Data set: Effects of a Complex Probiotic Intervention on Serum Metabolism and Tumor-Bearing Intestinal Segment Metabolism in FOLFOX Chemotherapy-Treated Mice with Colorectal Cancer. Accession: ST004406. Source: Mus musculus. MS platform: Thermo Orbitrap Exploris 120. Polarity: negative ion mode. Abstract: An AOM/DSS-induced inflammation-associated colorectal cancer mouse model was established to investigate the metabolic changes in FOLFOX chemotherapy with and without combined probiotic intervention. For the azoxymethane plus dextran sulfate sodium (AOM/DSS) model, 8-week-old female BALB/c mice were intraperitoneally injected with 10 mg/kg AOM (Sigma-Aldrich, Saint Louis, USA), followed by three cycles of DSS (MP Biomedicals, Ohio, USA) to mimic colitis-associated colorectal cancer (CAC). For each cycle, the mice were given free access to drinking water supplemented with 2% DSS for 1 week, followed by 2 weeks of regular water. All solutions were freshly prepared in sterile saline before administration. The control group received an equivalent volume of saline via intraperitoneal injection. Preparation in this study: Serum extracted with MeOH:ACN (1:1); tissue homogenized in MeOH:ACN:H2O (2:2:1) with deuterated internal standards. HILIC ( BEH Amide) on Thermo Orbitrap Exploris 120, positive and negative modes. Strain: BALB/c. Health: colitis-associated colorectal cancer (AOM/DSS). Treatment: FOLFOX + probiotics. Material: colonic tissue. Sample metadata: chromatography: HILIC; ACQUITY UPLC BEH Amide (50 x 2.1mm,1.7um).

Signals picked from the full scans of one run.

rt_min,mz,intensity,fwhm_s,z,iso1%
0.29,399.183,3.9e6,3,-,-
0.29,75.008,2.3e6,4,-,-
0.29,82.954,2.1e6,4,-,-
0.30,771.514,4.3e8,2,1,45
0.30,773.529,2.4e8,2,1,42
0.30,795.514,1.3e8,2,-,-
0.30,429.193,7.3e7,3,1,23
0.30,823.544,4.1e7,2,-,-
0.30,315.126,1.3e7,5,-,-
0.30,316.134,1.1e7,2,-,-
0.30,462.324,9.3e6,3,-,-
0.30,529.282,2.9e6,5,-,-
0.31,303.231,8.5e8,4,1,23
0.31,327.231,8.3e8,3,1,24
0.31,331.263,1.4e8,5,1,23
0.31,305.247,1.2e8,6,1,23
0.31,329.247,9.6e7,5,1,24
0.31,293.174,6.2e7,2,1,17
0.31,307.263,4.2e7,6,1,21
0.31,607.470,4.1e7,2,-,-
0.31,561.486,3.2e7,2,-,-
0.31,187.050,2.9e7,3,-,-
0.31,585.486,2.8e7,2,-,-
0.31,563.502,2.7e7,2,-,-
0.31,309.278,2.5e7,6,1,23
0.31,609.486,2.4e7,2,-,-
0.31,748.523,2.1e7,2,1,34
0.31,301.216,1.7e7,5,-,-
0.31,746.508,1.7e7,2,-,-
0.31,633.484,1.6e7,2,-,-
0.31,277.216,1.5e7,6,-,-
0.31,611.501,1.4e7,2,1,36
0.31,587.501,1.3e7,2,-,-
0.31,159.056,1.3e7,3,-,-
0.31,635.501,1.2e7,2,-,-
0.31,613.517,7.5e6,4,1,43
0.31,589.517,4.6e6,2,-,-
0.31,250.046,3.6e6,6,-,-
0.31,762.504,3.2e6,3,-,-
0.31,335.295,2.6e6,5,-,-
0.31,615.532,2.5e6,2,-,-
0.31,604.361,2.4e6,5,-,-
0.31,663.532,2.3e6,3,-,-
0.31,213.149,2.2e6,3,-,-
0.32,281.247,6.4e8,5,1,20
0.32,279.231,5.8e8,6,1,20
0.32,255.232,2.4e8,7,1,18
0.32,283.263,1.5e8,6,1,19
0.32,253.216,3.4e7,7,-,-
0.32,816.573,7.8e6,2,1,52
0.32,157.123,6.1e6,2,-,-
0.32,818.587,5.8e6,2,-,-
0.32,840.573,5.6e6,2,-,-
0.32,269.247,5.6e6,7,-,-
0.32,295.263,4.9e6,5,-,-
0.32,868.604,4.8e6,2,-,-
0.32,844.603,4.4e6,2,-,-
0.32,267.232,4.3e6,6,-,-
0.32,842.588,3.9e6,2,-,-
0.33,414.212,3.6e6,3,-,-
0.33,220.060,3.6e6,6,1,20
0.33,363.250,2.8e6,3,-,-
0.33,203.045,2.0e6,7,-,-
0.34,174.055,1.7e7,5,-,-
0.34,483.272,1.0e7,5,1,24
0.34,146.965,2.9e6,3,-,-
0.34,249.006,2.0e6,7,-,-
0.35,254.980,3.3e7,2,-,-
0.35,377.235,2.9e6,5,1,28
0.35,399.219,2.1e6,4,-,-
0.37,188.034,1.4e7,6,1,10
0.37,119.976,1.4e7,5,-,-
0.37,429.193,1.1e7,4,1,23
0.37,257.238,3.2e6,7,-,-
0.37,375.219,2.7e6,5,-,-
0.37,518.273,2.6e6,3,-,-
0.37,212.001,2.3e6,5,-,-
0.37,160.040,2.1e6,6,-,-
0.37,822.531,2.1e6,3,-,-
0.37,427.177,2.1e6,4,-,-
0.39,251.015,3.9e7,3,1,6
0.39,516.258,2.2e7,3,1,32
0.39,492.258,1.2e7,3,1,27
0.39,227.201,1.1e7,4,1,16
0.39,246.074,8.8e6,3,2,27
0.39,223.996,8.5e6,3,-,-
0.39,468.258,7.0e6,3,1,27
0.39,470.274,6.7e6,3,1,21
0.39,476.276,4.1e6,7,1,26
0.39,116.928,3.2e6,9,-,-
0.39,241.216,3.1e6,7,-,-
0.39,225.993,2.8e6,3,-,-
0.39,445.258,2.6e6,3,1,25
0.39,225.185,2.6e6,5,-,-
0.39,520.289,2.3e6,3,-,-
0.39,421.258,2.1e6,6,-,-
0.40,343.226,1.1e7,3,1,22
0.40,127.998,1.0e7,4,1,4
0.40,323.123,9.7e6,3,2,35
0.40,316.134,9.1e6,3,2,36
0.40,347.258,7.3e6,3,-,-
0.40,271.227,5.8e6,3,1,13
0.40,199.170,5.4e6,3,-,-
0.40,188.019,4.8e6,3,-,-
0.40,345.242,4.2e6,3,-,-
0.40,508.253,3.3e6,3,-,-
0.40,399.273,3.2e6,6,1,27
0.40,190.050,3.1e6,4,-,-
0.40,444.258,3.0e6,3,-,-
0.40,397.258,2.9e6,3,-,-
0.40,171.056,2.8e6,4,-,-
0.40,177.040,2.5e6,4,-,-
0.40,223.169,2.4e6,3,-,-
0.40,373.258,2.3e6,3,-,-
0.40,88.004,2.2e6,4,-,-
0.40,116.035,2.1e6,3,-,-
0.41,319.227,3.8e7,3,1,22
0.41,431.209,1.7e7,3,1,23
0.41,321.242,4.8e6,3,-,-
0.41,171.138,4.7e6,3,-,-
0.41,307.227,4.2e6,3,-,-
0.41,358.240,3.0e6,2,-,-
0.41,309.169,3.0e6,2,-,-
0.41,163.039,2.4e6,5,-,-
0.41,239.037,2.0e6,3,-,-
0.41,620.235,1.9e6,3,-,-
0.42,247.082,8.5e7,3,2,23
0.42,157.123,7.3e7,3,1,9
0.42,295.227,4.3e7,3,1,19
0.42,747.515,2.2e7,3,1,44
0.42,297.242,1.1e7,3,1,20
0.42,248.078,7.1e6,3,2,23
0.42,299.258,7.0e6,3,1,20
0.42,407.255,6.6e6,2,-,-
0.42,368.261,6.2e6,2,1,29
0.42,99.008,5.6e6,2,1,7
0.42,531.298,4.8e6,3,1,31
0.42,745.500,4.0e6,3,-,-
0.42,495.171,3.0e6,3,1,19
0.42,433.271,2.8e6,2,-,-
0.42,324.132,2.7e6,4,2,37
0.43,268.030,4.7e7,4,1,8
0.43,293.175,4.2e7,3,1,18
0.43,279.195,2.9e7,3,1,20
0.43,173.008,2.9e7,3,1,6
0.43,205.034,2.2e7,3,1,7
0.43,241.011,1.4e7,4,1,7
0.43,445.188,8.3e6,5,1,24
0.43,347.024,7.5e6,3,-,-
0.43,112.988,7.2e6,4,-,-
0.43,142.998,6.5e6,3,-,-
0.43,129.055,5.5e6,4,-,-
0.43,236.104,5.3e6,3,-,-
0.43,281.211,3.7e6,3,-,-
0.43,356.170,3.4e6,3,-,-
0.43,221.154,3.3e6,3,-,-
0.43,145.014,3.3e6,5,-,-
0.43,379.050,3.2e6,2,-,-
0.43,111.008,3.1e6,4,-,-
0.43,453.211,2.6e6,2,-,-
0.43,399.183,2.2e6,5,1,24
0.43,477.247,2.1e6,6,1,32
0.43,501.247,2.0e6,7,-,-
0.43,208.985,2.0e6,5,-,-
0.44,236.004,1.5e7,5,1,7
0.44,284.960,1.2e7,3,1,7
0.44,158.201,1.0e7,3,1,9
0.44,239.164,7.9e6,3,1,13
0.44,449.266,6.5e6,3,1,25
0.44,129.019,6.5e6,8,-,-
0.44,241.180,5.5e6,3,-,-
0.44,143.107,4.4e6,4,-,-
0.44,233.029,4.1e6,8,1,8
0.44,240.074,3.2e6,4,2,19
0.45,302.598,1.4e7,3,2,30
0.45,80.916,1.2e7,4,-,-
0.45,78.919,1.1e7,4,-,-
0.45,423.250,3.8e6,3,-,-
0.45,529.282,3.4e6,3,1,29
0.45,606.202,2.3e6,4,1,28
0.45,340.117,2.1e6,3,-,-
0.45,121.040,2.0e6,3,-,-
0.46,297.133,1.5e7,3,1,16
0.46,129.010,5.0e6,2,-,-
0.46,357.154,4.5e6,3,1,18
0.46,213.149,3.8e6,3,1,13
0.46,435.286,2.3e6,3,1,25
0.46,277.082,2.1e6,2,-,-
0.47,122.975,8.1e6,7,-,-
0.47,215.164,2.3e6,4,-,-
0.47,409.271,2.0e6,3,-,-
0.48,89.024,2.6e7,2,1,5
0.48,254.071,2.6e7,6,2,25
0.50,189.003,5.4e7,5,1,6
0.50,161.008,1.7e7,5,1,5
0.50,71.014,1.3e7,6,1,3
0.51,379.013,5.9e7,5,1,14
0.51,89.024,4.2e7,5,1,3
0.51,117.019,3.2e7,6,1,4
0.51,125.035,4.5e6,3,-,-
